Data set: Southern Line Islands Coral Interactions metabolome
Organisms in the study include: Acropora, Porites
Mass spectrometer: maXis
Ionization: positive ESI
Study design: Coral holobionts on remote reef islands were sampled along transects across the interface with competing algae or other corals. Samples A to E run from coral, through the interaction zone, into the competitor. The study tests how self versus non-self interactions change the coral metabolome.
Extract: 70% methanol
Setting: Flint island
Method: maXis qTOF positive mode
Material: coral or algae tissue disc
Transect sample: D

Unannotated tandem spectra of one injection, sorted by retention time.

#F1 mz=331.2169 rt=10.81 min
284.1737:999 127.0452:792 185.1160:775 273.1900:758 203.0961:723 123.0746:706 130.1576:689 329.1948:620 200.2049:534 238.0795:534 159.1149:500 327.7284:189

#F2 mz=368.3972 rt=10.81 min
295.1516:999 196.1089:981 185.1241:908 238.1102:908 102.0912:854 88.0734:781 223.8558:781 279.1567:763 270.2897:745 311.1602:745 140.1657:726 256.2633:708 121.0604:690 305.2135:690 139.0346:672 243.8475:672 116.1061:654 299.1486:636

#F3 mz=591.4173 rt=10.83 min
589.4426:999 589.3999:821 193.0848:700 237.1063:700 259.7110:570 589.2900:570 305.2300:551 478.8082:532 365.2159:514 293.1300:495 589.5071:495 144.0778:476 195.0979:476 164.0808:467 239.0871:467 523.3173:467 418.3157:448 121.0644:439

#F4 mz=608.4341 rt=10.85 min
494.5627:999 605.3985:963 416.2578:690 132.9855:654 227.0883:606 233.1234:606 553.4791:595 379.2805:583 605.7080:583 606.0558:571 149.1356:559 207.1027:559 193.2090:547 253.0662:547 112.1130:523 151.1451:523 282.3101:523 460.4603:523

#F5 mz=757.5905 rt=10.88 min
754.5000:999 545.4043:799 755.6325:799 171.1119:785 755.5538:719 755.5977:719 123.0985:679 385.3010:679 283.0466:666 494.7032:666 659.6735:666 216.1358:652 317.2091:652 559.3011:613 754.6455:599 755.5081:599 124.0454:586 175.1263:586

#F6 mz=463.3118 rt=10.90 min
403.2871:999 461.2659:999 443.3589:987 172.1184:855 242.2794:777 389.2449:699 405.2876:588 417.2379:577 193.0877:566 222.8914:566 430.4518:566 461.3691:555 347.2243:544 191.0658:522 377.2685:510 337.1880:500 377.1809:500 423.3132:500

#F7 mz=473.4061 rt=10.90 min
172.1140:999 116.0519:378 415.2766:317 111.0809:256 275.1667:252 387.3199:252 193.0858:248 263.0931:248 315.1089:243 405.4432:243 267.1342:239 291.2488:239 416.2668:239 413.2875:226 277.1843:221 203.1013:217 415.2401:217 415.3618:217

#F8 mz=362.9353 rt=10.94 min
361.2693:999 158.9640:981 361.2270:477 361.1620:388 226.9524:314 265.1036:198 73.0074:180 234.9751:176 301.1403:162 347.1724:162 153.1413:159 193.0905:159 208.0753:159 140.1088:155 261.1469:155 293.1711:155 122.0981:152 303.1231:152

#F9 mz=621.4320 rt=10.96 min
621.4241:999 619.3608:605 619.4147:386 523.2238:316 619.4846:316 226.9519:297 588.8410:265 600.3965:261 224.1829:246 520.5871:234 521.6116:226 117.0944:207 590.5132:191 419.3219:187 171.9696:183 192.1442:180 417.3232:180 158.9639:176

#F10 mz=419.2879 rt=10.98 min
417.2905:999 417.2547:878 354.1947:863 417.2595:818 363.1846:772 121.1019:742 247.1372:726 261.1570:726 337.1703:726 361.2717:712 254.2018:696 147.0002:651 329.2106:651 123.0403:636 123.0767:636 361.3209:636 193.0825:621 90.9771:605

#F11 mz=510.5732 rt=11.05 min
508.5807:999 508.3283:115 284.2910:79 507.3210:77 226.9627:71 254.2838:63 282.3127:58 334.2704:56 177.0914:53 493.5531:53 283.3170:51 256.2998:50 192.1898:48 242.2829:48 507.3911:48 372.2019:46 238.2201:45 326.2123:45

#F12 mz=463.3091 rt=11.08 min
158.9653:999 461.2534:964 461.3541:964 461.2856:850 405.1821:838 401.2615:746 267.0947:712 461.2752:689 277.1544:632 217.1228:574 265.1758:574 111.0010:563 235.0907:563 123.0807:540 461.4475:540 161.0532:528 335.2168:528 331.2277:517

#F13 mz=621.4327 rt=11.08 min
619.2932:999 619.3708:988 226.9523:771 521.2332:630 619.1417:619 619.4213:608 539.3688:586 585.3550:576 329.1662:554 307.1172:543 417.4160:543 172.1025:532 333.0755:532 382.1194:521 269.2360:510 549.1566:510 574.4251:500 231.0647:489

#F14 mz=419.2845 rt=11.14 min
417.2464:999 359.2605:974 185.1223:874 217.1776:812 171.0378:674 122.0990:662 345.1938:612 150.0962:600 151.0805:550 275.1654:550 291.1627:537 375.1750:537 351.1808:525 173.0610:512 321.1303:512 332.2384:512 137.1339:500 253.1287:500

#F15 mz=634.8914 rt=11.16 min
226.9517:999 158.9642:197 633.3671:159 294.9299:108 362.9265:101 631.5436:98 227.9591:90 631.6017:83 633.1095:82 479.2634:79 467.2400:77 495.5582:77 242.9288:76 251.1227:73 280.1456:71 405.2966:71 208.1019:70 450.1983:70

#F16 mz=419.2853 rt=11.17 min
149.0199:999 319.2193:893 195.0987:658 417.4062:611 359.2500:588 111.1422:576 226.9577:576 207.1418:564 277.1158:564 365.1871:564 398.1997:564 171.0688:552 350.2176:541 360.1763:541 365.2593:541 303.1671:529 192.0831:517 315.2324:517

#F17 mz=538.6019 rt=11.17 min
536.5756:999 497.2775:203 254.2802:157 325.1649:157 284.2979:155 307.1902:147 163.1040:141 492.4216:141 310.1784:139 536.3481:139 473.2218:131 158.9677:128 165.0824:128 191.1766:128 377.1888:128 123.0436:125 267.2654:123 467.5283:123

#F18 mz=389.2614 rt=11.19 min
123.0589:999 331.1886:999 165.0896:883 341.1955:883 328.2072:850 205.1203:816 299.1171:816 207.1005:800 301.1411:800 345.1175:800 113.0594:766 215.0724:766 235.0913:766 331.1560:766 135.1151:749 123.0788:733 169.1185:733 170.0620:733

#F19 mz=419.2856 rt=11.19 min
417.2862:999 417.2406:753 359.2578:618 417.2508:559 307.1514:500 165.1714:432 292.1294:432 217.0822:423 304.1742:406 330.2042:406 158.0970:398 219.1369:398 275.1570:398 295.1135:398 277.2076:390 123.0810:381 293.1304:381 305.1365:381

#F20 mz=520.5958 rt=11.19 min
518.3446:999 270.3112:925 518.5351:925 457.3771:887 517.3450:740 518.3926:727 301.1894:715 263.1224:678 193.0740:629 251.2023:616 307.1527:616 318.2137:616 379.1227:616 333.2746:604 367.2388:604 115.0788:592 264.8978:592 282.3116:592

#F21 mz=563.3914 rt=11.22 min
226.9510:999 158.9641:501 561.3652:237 561.3199:222 282.3127:166 277.1343:151 560.5032:134 561.4883:126 501.3815:124 124.1208:122 561.4565:115 352.1815:109 279.1158:105 217.0408:101 321.2068:101 404.4776:101 240.1222:99 309.1744:99

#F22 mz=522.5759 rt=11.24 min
520.5808:999 123.1140:161 123.0411:159 270.2790:138 405.3267:138 520.3187:138 315.1956:134 519.4327:134 520.0896:134 215.0370:129 252.8734:129 236.1327:127 165.0868:125 506.5216:120 163.0677:118 137.0629:113 270.3202:113 273.1464:113

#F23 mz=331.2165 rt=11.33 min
315.2013:999 329.1919:837 261.1357:612 107.9802:525 115.0688:500 205.1243:500 299.3253:500 192.1028:487 200.2169:450 289.2264:450 315.1519:450 209.8748:437 241.2757:437 189.8859:400 264.1288:400 155.8685:362 212.1037:362 252.7676:362

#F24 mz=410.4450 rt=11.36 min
158.1535:999 408.2717:324 321.2831:292 98.1015:286 372.1657:286 150.0959:281 205.0900:270 123.0463:265 151.0704:259 296.1450:259 174.0177:254 301.1080:243 151.1120:238 187.1881:238 215.0617:238 320.2315:238 193.0832:227 263.1656:227

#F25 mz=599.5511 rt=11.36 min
597.5175:999 281.0029:434 158.9623:351 226.9508:321 406.8212:315 131.0769:309 566.7996:309 365.1839:303 216.9250:297 527.4445:297 166.1738:285 237.1138:285 384.6826:285 527.3851:285 511.2975:280 596.4950:280 266.9795:268 597.2487:268

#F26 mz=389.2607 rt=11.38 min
387.2319:999 188.9840:799 329.1713:764 345.1959:658 156.0792:623 165.0899:611 371.1824:576 334.2716:564 331.1531:541 387.2882:541 123.0415:529 289.1340:517 239.8425:505 331.2627:505 321.1360:494 373.2137:494 303.1517:482 307.1953:470

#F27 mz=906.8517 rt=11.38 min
430.9169:999 362.9259:559 410.4350:544 498.8970:498 411.4368:451 494.5675:351 904.6064:301 903.7012:270 226.9518:266 429.0960:247 495.5664:231 425.1345:228 521.5858:212 420.8773:204 249.1817:201 400.9883:201 244.1724:197 428.8977:193

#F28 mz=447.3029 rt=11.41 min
445.3614:999 445.2359:553 359.2498:440 390.2324:408 169.1109:358 383.3005:358 347.2212:327 400.2469:314 147.0774:308 178.9933:308 265.1476:308 363.2133:308 235.0824:302 315.1646:302 371.1744:289 445.3181:289 141.1192:283 391.2829:283

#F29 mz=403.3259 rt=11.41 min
313.1926:999 347.2620:983 85.0148:765 333.2895:718 135.0088:702 228.1732:702 273.1372:702 319.1557:702 179.0705:687 191.0772:687 261.1441:687 277.1450:687 348.1787:687 345.2399:671 209.0760:656 333.2126:656 338.1835:640 193.0798:624

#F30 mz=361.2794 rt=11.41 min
359.2043:999 305.1681:676 301.1448:571 147.1112:485 158.9666:466 187.0761:466 177.1130:428 359.2658:419 134.0347:409 164.1143:409 190.9809:409 265.1022:400 285.2348:390 105.9542:371 109.0994:371 153.0160:371 226.9517:371 300.1992:352

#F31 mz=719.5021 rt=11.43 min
226.9495:999 362.9212:813 242.9213:489 431.3278:462 243.9446:420 717.5311:413 717.6180:406 120.0854:372 378.8984:365 398.2221:365 182.1435:338 435.2553:338 318.2562:324 379.0295:324 410.4263:324 404.3380:317 215.0927:310 406.2212:303

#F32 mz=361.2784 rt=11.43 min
158.9635:999 303.1561:605 183.1225:585 239.0904:555 305.1294:555 317.2097:535 241.8465:515 226.9550:484 240.1009:474 235.1234:464 287.1400:444 305.1955:434 359.2196:424 135.0734:394 163.0729:394 191.1017:394 295.2194:383 176.0443:363

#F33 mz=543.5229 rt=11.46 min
541.4944:999 541.4167:608 541.3583:360 413.3231:323 541.8349:316 541.3011:310 258.1094:304 275.0935:304 487.4342:304 528.3825:304 245.0631:298 109.1010:279 338.9182:279 356.0800:279 271.9840:273 273.1456:273 135.0016:267 136.1113:267

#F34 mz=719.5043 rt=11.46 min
717.5800:999 226.9515:959 243.9471:946 447.9065:906 362.9227:892 717.5160:866 717.5875:866 269.1379:813 309.2239:773 521.0834:773 158.9668:746 451.9329:733 446.8994:720 225.0505:693 375.2563:693 585.3051:680 390.7225:666 706.4128:626

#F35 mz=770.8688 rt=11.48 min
226.9520:999 703.5079:659 362.9230:638 430.9169:405 294.9384:223 704.5261:139 184.0726:137 705.5545:135 158.9628:123 705.5027:123 375.2612:119 498.8904:117 363.9245:113 187.1222:110 346.1647:107 179.0570:106 421.2645:104 767.6633:104

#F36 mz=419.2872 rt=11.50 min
417.2856:999 361.2371:716 417.2538:613 417.2131:556 331.3095:528 153.0797:519 192.0410:481 233.1117:462 155.0709:452 199.0992:452 357.1858:452 123.0456:443 112.0458:434 313.1990:434 358.1757:434 319.2147:424 377.2027:424 225.1196:415

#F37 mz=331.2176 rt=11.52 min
121.9065:999 262.0797:931 111.0806:885 275.1230:818 301.1607:795 329.1839:749 126.1264:681 249.1458:681 317.0456:386 252.7716:227 174.0976:159

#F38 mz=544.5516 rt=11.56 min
485.4021:999 542.8295:813 338.9475:799 349.1883:799 289.1157:785 291.1192:742 527.4651:713 343.1634:699 541.4106:657 541.5101:657 343.2151:642 477.2279:628 277.1771:614 389.2329:614 97.1039:599 241.0388:599 541.8351:599 294.9247:571

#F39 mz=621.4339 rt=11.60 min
619.4626:999 226.9548:743 619.3617:522 619.4085:522 453.3033:513 618.6332:513 229.2061:495 303.8941:460 467.3303:442 618.5173:442 619.5013:433 195.0987:424 619.4770:424 213.0115:415 307.2165:415 491.6955:415 565.3922:398 530.4326:389

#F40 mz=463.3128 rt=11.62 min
158.9588:999 461.2788:975 351.9240:746 237.0665:710 461.3161:686 443.3184:674 193.0904:650 226.9598:626 403.2100:614 179.1047:602 304.1704:602 306.2532:602 161.1235:590 235.1734:566 267.1211:566 221.1121:554 347.2222:554 431.2697:554

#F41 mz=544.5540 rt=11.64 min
542.3046:999 315.1982:915 541.4866:860 490.2718:818 541.4263:818 163.0824:777 527.4474:749 249.1110:694 333.2114:652 445.1707:652 273.1555:638 316.2238:638 368.8256:638 409.1733:638 443.2373:638 460.3827:638 287.3211:624 409.2281:624

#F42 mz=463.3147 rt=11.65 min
461.3080:999 461.2537:981 123.0465:763 291.1119:736 287.1423:654 461.3464:554 226.9530:527 362.2844:472 185.1203:454 236.1381:454 251.1241:454 288.1279:454 219.1330:427 347.2165:427 221.1232:418 221.1510:418 259.1203:418 171.0828:409

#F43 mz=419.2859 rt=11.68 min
417.3069:999 333.2591:880 221.1028:820 283.1501:775 417.3662:731 417.4362:731 417.2730:716 235.1292:701 289.1834:701 333.1745:701 397.1496:701 142.0565:686 241.0882:686 123.0409:641 164.9127:641 191.0682:641 242.2825:641 319.1544:641

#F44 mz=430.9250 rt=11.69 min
158.9635:999 429.3275:577 429.2937:458 226.9520:452 371.1972:428 153.0996:404 345.2730:399 105.0648:363 137.0631:303 259.1185:297 227.9657:280 361.1581:268 86.0621:262 304.2612:262 429.2639:262 203.8340:250 387.2812:244 181.1244:238

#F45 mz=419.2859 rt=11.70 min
417.2969:999 401.3185:417 291.1847:401 157.0552:393 293.1324:385 195.0649:377 226.9482:377 156.9530:370 191.0688:370 144.0637:354 274.2137:354 221.0503:346 235.0945:346 255.1535:346 263.1419:346 382.2645:346 158.9671:330 233.1576:330

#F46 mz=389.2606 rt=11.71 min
188.9840:999 387.2398:999 121.0657:946 253.9579:946 196.9852:892 184.9753:839 332.2987:839 331.1930:803 131.9639:785 203.1019:785 288.9412:785 323.0899:768 277.1752:749 278.9574:749 121.0468:732 320.1524:732 329.1678:732 345.2335:732

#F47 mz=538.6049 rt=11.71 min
536.5709:999 520.5746:421 284.2899:384 495.2722:310 254.2852:294 285.1007:289 225.0695:279 367.2092:273 354.1990:268 403.3352:268 269.1187:263 535.3340:258 186.1791:252 289.0157:247 468.5699:247 492.5467:242 536.8137:242 268.2878:237

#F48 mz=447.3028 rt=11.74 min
445.2625:999 445.3668:691 175.0895:429 221.1220:375 255.0653:355 386.3060:355 303.2617:342 157.1224:322 176.0310:322 180.9844:322 293.1438:322 361.1841:315 390.2671:315 174.9421:308 305.2093:308 380.3053:302 399.2712:302 401.3187:302

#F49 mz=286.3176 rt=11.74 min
284.3298:999 215.0897:514 161.1394:447 224.1534:447 105.0769:428 182.0870:428 173.9747:419 186.1296:419 97.1021:409 208.1126:380 147.0641:361 158.9589:352 114.0923:342 184.1176:333 185.0938:333 170.1008:314 185.1263:304 186.0455:276

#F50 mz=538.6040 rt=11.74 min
536.5790:999 282.3134:869 254.2831:399 493.5621:382 535.3503:370 503.3109:352 242.2861:335 256.2682:335 367.1356:329 439.3130:329 492.5472:329 459.2875:323 405.2348:294 519.2052:288 250.1968:282 383.3310:282 269.3059:276 191.1456:270

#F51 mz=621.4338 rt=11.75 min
226.9525:999 557.3640:409 619.4101:345 619.9117:308 381.1247:292 619.4865:292 282.3207:287 520.5953:276 158.8535:266 351.3568:260 249.2250:250 227.9593:244 405.3270:244 614.2672:244 515.3847:228 289.1027:223 394.2681:223 397.0710:223

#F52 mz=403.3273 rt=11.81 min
340.3511:999 331.2045:877 401.2281:851 144.0929:783 191.0723:756 258.2775:743 143.0031:661 401.3559:661 123.1169:648 125.1013:634 199.0002:634 345.1761:634 376.1925:634 205.1639:621 383.3017:608 173.1077:581 158.9647:567 261.0645:567

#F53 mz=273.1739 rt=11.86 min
198.1230:999 184.1067:767 185.1229:660 196.1083:642 121.0994:571 199.1299:500 139.0788:482 115.0509:464 208.1239:464

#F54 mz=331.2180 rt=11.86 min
214.1216:999 268.2802:945 273.1398:854 107.9668:817 165.0944:799 316.1791:799 148.0804:781 121.0972:763 143.0880:763 145.1596:745 329.1701:745 149.1213:727 259.1147:727 275.1599:708 324.6612:708 181.1267:618 289.1432:581 229.1116:563

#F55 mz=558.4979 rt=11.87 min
302.2432:999 558.4935:871 226.9535:685 555.3751:542 303.2484:514 216.9226:507 556.5006:457 287.1431:407 365.2767:392 227.0257:378 124.1186:364 207.1002:328 357.2105:328 496.8304:328 158.9889:321 189.0846:321 321.1663:321 490.3260:314

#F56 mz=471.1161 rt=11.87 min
172.1169:999 343.2229:469 469.2835:420 469.3586:366 116.0530:347 401.3137:305 317.2094:299 127.1166:292 139.0741:280 128.1408:262 322.7668:262 385.2034:262 173.1138:256 139.0388:250 97.0648:244 109.1032:238 178.1550:238 259.1564:238

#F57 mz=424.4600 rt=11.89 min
359.2582:999 172.1699:837 237.1283:755 121.1019:650 163.0807:650 387.2578:604 139.1096:581 277.1085:581 90.9790:546 123.0425:546 362.2976:546 307.1844:523 363.1936:511 251.1268:476 309.1585:465 167.0981:453 281.1686:453 361.2263:442

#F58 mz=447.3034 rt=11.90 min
445.3619:999 445.3184:601 445.2653:446 226.9547:333 293.1865:282 411.7444:263 388.2185:253 407.1976:239 132.9862:230 158.9680:230 257.1331:230 291.1546:230 131.0903:225 319.1884:225 359.2637:225 361.2419:225 173.0210:220 277.1401:220

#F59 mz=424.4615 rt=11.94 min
172.1686:999 251.1294:923 134.1104:907 123.0853:799 243.0921:784 409.2350:769 421.2966:754 381.0468:738 309.1403:707 159.1119:692 186.1920:661 177.1205:646 249.1086:630 263.0833:630 215.0341:615 268.1303:615 301.1441:600 363.2369:600

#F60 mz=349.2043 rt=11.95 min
291.1603:999 251.1609:648 331.2099:607 291.1875:594 347.1425:594 281.0912:580 160.0799:567 123.1184:553 128.1126:540 116.0521:527 123.0786:527 166.0933:513 220.1423:513 347.2119:513 191.0712:500 204.0638:500 231.0982:500 293.1640:500
